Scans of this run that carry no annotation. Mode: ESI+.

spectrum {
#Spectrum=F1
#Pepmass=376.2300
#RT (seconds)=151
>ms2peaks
97.0732 | 12; 99.0248 | 40; 109.1377 | 6;
113.0801 | 12; 115.1095 | 10; 123.0448 | 9;
127.1013 | 6; 157.0145 | 49; 169.0449 | 6;
263.1089 | 6; 289.2046 | 14; 316.2281 | 6;
317.2144 | 14; 319.1529 | 7; 325.1464 | 6;
341.1165 | 28; 358.3521 | 21; 359.1842 | 100
}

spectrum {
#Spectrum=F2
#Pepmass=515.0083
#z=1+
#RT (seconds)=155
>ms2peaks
104.9922 | 33; 186.9956 | 100; 268.9987 | 49
}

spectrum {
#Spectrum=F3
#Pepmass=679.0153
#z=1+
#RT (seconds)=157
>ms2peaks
104.9922 | 11; 186.9956 | 50; 268.9987 | 100;
350.9188 | 4
}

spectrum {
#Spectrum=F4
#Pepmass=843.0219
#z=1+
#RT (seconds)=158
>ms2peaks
514.9878 | 15; 596.9822 | 5; 678.9966 | 100;
760.9714 | 41
}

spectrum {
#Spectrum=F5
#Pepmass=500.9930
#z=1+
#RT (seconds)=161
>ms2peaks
269.0376 | 4; 336.9888 | 12; 350.9753 | 9;
418.2984 | 8; 419.0280 | 100; 432.9875 | 47
}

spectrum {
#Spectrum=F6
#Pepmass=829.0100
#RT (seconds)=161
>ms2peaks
104.9920 | 4; 186.9955 | 16; 254.9828 | 17;
268.9986 | 100; 351.0017 | 6; 418.9884 | 6;
433.0050 | 9
}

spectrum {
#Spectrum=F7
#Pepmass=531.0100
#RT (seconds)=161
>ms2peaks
104.9921 | 11; 120.9662 | 20; 144.9850 | 9;
186.9957 | 39; 202.9697 | 71; 226.9883 | 100;
241.0040 | 14; 268.9987 | 57; 284.9727 | 60;
308.9910 | 3
}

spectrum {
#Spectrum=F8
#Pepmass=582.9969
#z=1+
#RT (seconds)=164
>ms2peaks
104.9922 | 32; 172.9799 | 11; 173.0187 | 11;
186.9957 | 100; 254.0928 | 12; 254.9823 | 29;
255.0219 | 16; 255.0962 | 11; 268.9171 | 5;
268.9987 | 64; 297.1238 | 42
}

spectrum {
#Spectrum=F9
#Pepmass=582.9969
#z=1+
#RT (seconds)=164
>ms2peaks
297.1548 | 5; 418.2027 | 7; 419.0050 | 40;
433.0092 | 30; 453.1747 | 4; 500.9488 | 100;
514.2961 | 3; 514.9995 | 33; 523.2585 | 4
}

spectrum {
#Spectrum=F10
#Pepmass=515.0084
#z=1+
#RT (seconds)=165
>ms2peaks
104.9922 | 33; 186.9956 | 100; 268.9987 | 47
}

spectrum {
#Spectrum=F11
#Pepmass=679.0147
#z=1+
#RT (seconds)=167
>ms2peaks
104.9921 | 11; 186.9956 | 48; 268.9182 | 4;
268.9987 | 100; 350.9184 | 6
}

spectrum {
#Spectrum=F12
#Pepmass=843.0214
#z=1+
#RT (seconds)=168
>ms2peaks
515.0283 | 14; 597.1141 | 4; 678.9918 | 100;
760.4639 | 8; 761.0699 | 39
}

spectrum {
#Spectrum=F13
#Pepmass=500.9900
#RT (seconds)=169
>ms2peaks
104.9922 | 25; 172.9799 | 12; 173.0187 | 10;
186.9957 | 100; 254.9829 | 38; 255.0219 | 10;
268.9181 | 3; 268.9987 | 73
}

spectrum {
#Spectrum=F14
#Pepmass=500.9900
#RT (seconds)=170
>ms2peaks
255.0414 | 4; 268.9435 | 6; 311.1174 | 3;
336.9923 | 16; 351.0071 | 9; 369.1434 | 4;
371.1245 | 5; 413.2552 | 4; 418.3710 | 8;
419.0104 | 100; 432.9571 | 53; 441.2111 | 5;
483.2904 | 8
}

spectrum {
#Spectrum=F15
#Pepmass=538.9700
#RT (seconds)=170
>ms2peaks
237.1101 | 7; 251.0978 | 4; 268.9314 | 4;
292.9539 | 12; 295.1520 | 11; 309.2364 | 4;
351.1505 | 8; 374.9499 | 100; 407.2328 | 5;
409.1948 | 21; 425.2065 | 7; 451.3149 | 7;
456.3163 | 9; 457.0009 | 90; 465.3127 | 5;
479.2118 | 15; 481.2856 | 5; 521.3165 | 5
}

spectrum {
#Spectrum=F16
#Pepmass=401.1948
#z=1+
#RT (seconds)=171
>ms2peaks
123.0416 | 6; 128.9536 | 7; 137.0573 | 3;
180.0550 | 3; 181.0835 | 6; 195.0993 | 3;
197.0792 | 3; 221.1074 | 10; 255.0733 | 6;
255.1195 | 4; 269.0750 | 9; 271.0950 | 10;
313.1610 | 4; 319.0778 | 4; 319.1134 | 6;
352.2020 | 14; 353.2049 | 5; 401.1906 | 100
}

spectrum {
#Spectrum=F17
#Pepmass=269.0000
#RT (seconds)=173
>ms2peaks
104.9922 | 100; 186.9121 | 6; 186.9956 | 26
}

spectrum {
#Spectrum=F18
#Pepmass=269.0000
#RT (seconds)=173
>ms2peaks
181.1518 | 4; 186.9872 | 100; 251.1351 | 12
}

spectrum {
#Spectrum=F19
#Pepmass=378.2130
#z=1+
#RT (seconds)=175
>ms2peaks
97.0882 | 66; 99.1364 | 67; 113.0158 | 64;
115.0635 | 77; 123.0790 | 21; 127.1620 | 15;
141.1754 | 38; 157.1243 | 37; 181.1172 | 15;
248.1358 | 37; 278.2068 | 13; 315.3019 | 15;
318.3563 | 17; 342.4149 | 23; 343.2231 | 20;
360.2315 | 65; 361.2059 | 100; 363.2643 | 14
}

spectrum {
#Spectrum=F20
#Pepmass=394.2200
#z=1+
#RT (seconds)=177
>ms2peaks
209.0841 | 22; 376.2803 | 14; 377.1953 | 100;
394.2183 | 53
}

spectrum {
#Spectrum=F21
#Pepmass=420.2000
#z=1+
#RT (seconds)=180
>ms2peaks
262.0814 | 100; 278.0765 | 9; 310.0487 | 18
}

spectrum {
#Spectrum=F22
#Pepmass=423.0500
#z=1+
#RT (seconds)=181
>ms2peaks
201.0371 | 2; 262.0814 | 67; 263.0846 | 30;
264.0745 | 5; 278.0764 | 6; 279.0797 | 3;
310.0485 | 10; 311.0517 | 5; 312.0434 | 2;
423.0463 | 100
}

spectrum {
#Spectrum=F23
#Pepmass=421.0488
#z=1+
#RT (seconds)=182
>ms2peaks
262.0813 | 77; 263.0846 | 19; 278.0764 | 7;
310.0486 | 13; 311.0514 | 3; 421.0487 | 100
}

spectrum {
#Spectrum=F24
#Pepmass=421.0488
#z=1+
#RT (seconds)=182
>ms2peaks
421.1549 | 100
}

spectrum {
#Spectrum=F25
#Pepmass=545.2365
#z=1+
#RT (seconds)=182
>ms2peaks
135.0448 | 19; 173.0774 | 6; 187.0658 | 4;
191.0616 | 18; 209.0863 | 100; 545.2423 | 22
}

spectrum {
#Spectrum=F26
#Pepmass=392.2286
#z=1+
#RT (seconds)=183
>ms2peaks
97.1190 | 15; 99.0529 | 24; 111.1479 | 9;
113.0879 | 27; 115.0748 | 14; 123.1664 | 10;
127.0798 | 9; 157.0881 | 21; 171.1461 | 10;
262.1927 | 11; 329.2504 | 10; 332.2004 | 16;
337.0447 | 22; 341.1898 | 14; 356.4203 | 9;
357.1716 | 34; 374.3573 | 73; 375.2473 | 100
}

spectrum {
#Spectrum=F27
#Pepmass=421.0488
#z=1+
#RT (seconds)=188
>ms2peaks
291.2007 | 10; 307.1313 | 14; 333.2213 | 20;
361.2650 | 30; 363.2885 | 8; 377.2427 | 8;
385.4288 | 9; 402.3748 | 14; 403.2626 | 100;
404.1859 | 20
}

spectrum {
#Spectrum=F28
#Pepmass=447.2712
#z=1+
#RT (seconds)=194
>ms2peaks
97.0994 | 9; 99.0855 | 11; 109.0928 | 8;
111.0443 | 6; 113.0909 | 10; 115.1126 | 12;
123.0897 | 8; 141.1230 | 11; 157.1723 | 10;
169.0328 | 20; 204.1500 | 8; 318.2024 | 17;
371.1974 | 11; 385.3171 | 11; 388.2714 | 9;
413.1581 | 31; 430.3752 | 34; 431.2591 | 100
}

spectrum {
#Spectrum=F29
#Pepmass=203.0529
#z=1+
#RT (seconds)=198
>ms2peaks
56.9128 | 6; 59.0899 | 4; 109.0641 | 4;
115.1234 | 5; 119.1563 | 13; 129.0400 | 14;
133.1734 | 7; 143.0805 | 49; 145.1161 | 17;
161.1694 | 100; 161.9921 | 35; 169.1179 | 22;
175.1779 | 34; 184.1311 | 11; 185.1950 | 98
}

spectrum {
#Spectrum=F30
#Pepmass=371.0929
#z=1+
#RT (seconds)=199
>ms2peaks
169.1651 | 12; 239.0746 | 14; 255.0690 | 13;
283.1932 | 24; 311.1877 | 32; 322.1729 | 29;
323.1876 | 22; 325.2075 | 30; 353.2411 | 100;
354.2656 | 21
}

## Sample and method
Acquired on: LTQ Velos ETD
Study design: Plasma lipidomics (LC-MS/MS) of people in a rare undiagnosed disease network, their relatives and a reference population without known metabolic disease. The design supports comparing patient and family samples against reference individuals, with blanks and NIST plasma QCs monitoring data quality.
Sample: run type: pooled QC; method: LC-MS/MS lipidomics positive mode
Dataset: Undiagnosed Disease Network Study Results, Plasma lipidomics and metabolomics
